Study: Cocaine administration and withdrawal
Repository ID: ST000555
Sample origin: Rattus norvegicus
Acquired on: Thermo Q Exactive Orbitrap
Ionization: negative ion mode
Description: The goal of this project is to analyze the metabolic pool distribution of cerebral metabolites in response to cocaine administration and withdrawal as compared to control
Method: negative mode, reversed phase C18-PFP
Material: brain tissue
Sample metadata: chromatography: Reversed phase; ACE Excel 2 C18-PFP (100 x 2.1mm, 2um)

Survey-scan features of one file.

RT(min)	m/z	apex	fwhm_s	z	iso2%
5.99	377.0	2.5e6	2	1	3
5.99	408.9	1.1e6	2	1	4
5.99	317.2	9.6e5	2	1	3
5.99	755.0	5.0e5	2	1	9
5.99	299.3	3.6e5	2	1	14
5.99	408.4	2.9e5	2	-	-
5.99	394.9	2.1e5	2	-	-
5.99	91.1	1.5e5	2	-	-
5.99	405.2	1.3e5	2	-	-
5.99	979.8	8.5e4	3	-	-
5.99	759.6	7.9e4	3	1	-
5.99	825.6	7.6e4	3	-	-
5.99	335.4	6.4e4	2	1	-
6.00	420.7	2.7e6	2	1	-
6.00	376.2	5.7e5	2	-	-
6.00	419.5	4.6e5	2	-	-
6.00	355.4	2.0e5	2	1	7
6.00	889.2	8.0e4	18	-	-
6.00	418.4	7.7e4	3	-	-
6.00	273.3	6.9e4	2	-	-
6.00	847.7	6.9e4	4	-	-
6.00	648.7	6.9e4	7	-	-
6.02	417.3	1.4e5	3	-	-
6.02	665.8	1.1e5	3	-	-
6.02	596.1	2.1e6	2	1	8
6.02	582.1	1.5e6	3	1	6
6.02	595.5	6.4e5	2	-	-
6.02	566.3	2.6e5	2	1	21
6.02	435.3	2.0e5	2	1	-
6.03	396.8	4.8e6	2	1	4
6.03	353.0	2.9e6	2	1	4
6.03	352.3	8.5e5	2	-	-
6.03	395.6	4.4e5	3	-	-
6.03	706.7	1.0e5	2	-	-
6.03	324.9	8.1e4	3	-	-
6.04	279.3	9.3e6	2	1	-
6.04	370.9	1.6e5	2	-	-
6.04	603.9	6.3e4	3	1	-
6.04	707.2	6.6e4	2	-	-
6.05	807.6	8.8e4	3	-	-
6.05	808.6	8.2e4	6	-	-
6.06	325.4	3.3e5	2	1	12
6.08	402.6	2.0e5	3	-	-
6.09	417.3	1.6e6	2	1	4
6.09	446.6	4.5e5	2	1	-
6.09	329.3	4.0e5	2	1	-
6.09	403.1	3.3e5	3	1	6
6.09	434.9	1.5e5	2	1	-
6.09	311.3	1.2e5	2	1	-
6.09	343.3	1.0e5	2	1	-
6.09	527.4	9.0e4	2	1	13
6.09	832.6	6.8e4	13	-	-
6.10	351.4	1.1e5	5	-	-
6.10	305.4	7.3e4	2	1	-
6.11	384.9	1.2e5	2	1	-
6.11	340.9	8.5e4	3	1	-
6.11	267.3	2.5e5	2	1	7
6.11	888.2	8.7e4	17	-	-
6.12	834.4	8.2e4	13	-	-
6.17	872.7	9.9e4	6	-	-
6.17	561.6	7.5e4	5	-	-
6.18	422.8	3.4e5	2	1	5
6.18	379.0	2.2e5	3	1	4
6.18	409.4	1.7e5	3	-	-
6.18	410.5	8.1e4	3	-	-
6.18	324.4	6.7e4	3	1	-
6.19	305.3	7.1e5	3	1	4
6.19	393.2	2.6e5	2	1	4
6.19	887.2	1.3e5	13	-	-
6.19	417.3	1.1e5	2	1	10
6.19	287.3	6.8e4	3	1	-
6.19	378.3	8.7e4	2	-	-
6.20	875.3	1.5e5	15	1	-
6.24	821.7	8.4e4	4	1	-
6.24	281.3	7.7e5	2	1	-
6.24	797.3	5.6e5	3	-	-
6.24	398.8	3.9e5	2	1	-
6.24	354.9	2.2e5	2	1	-
6.25	255.3	2.1e5	3	1	3
6.25	372.9	7.2e4	3	1	8
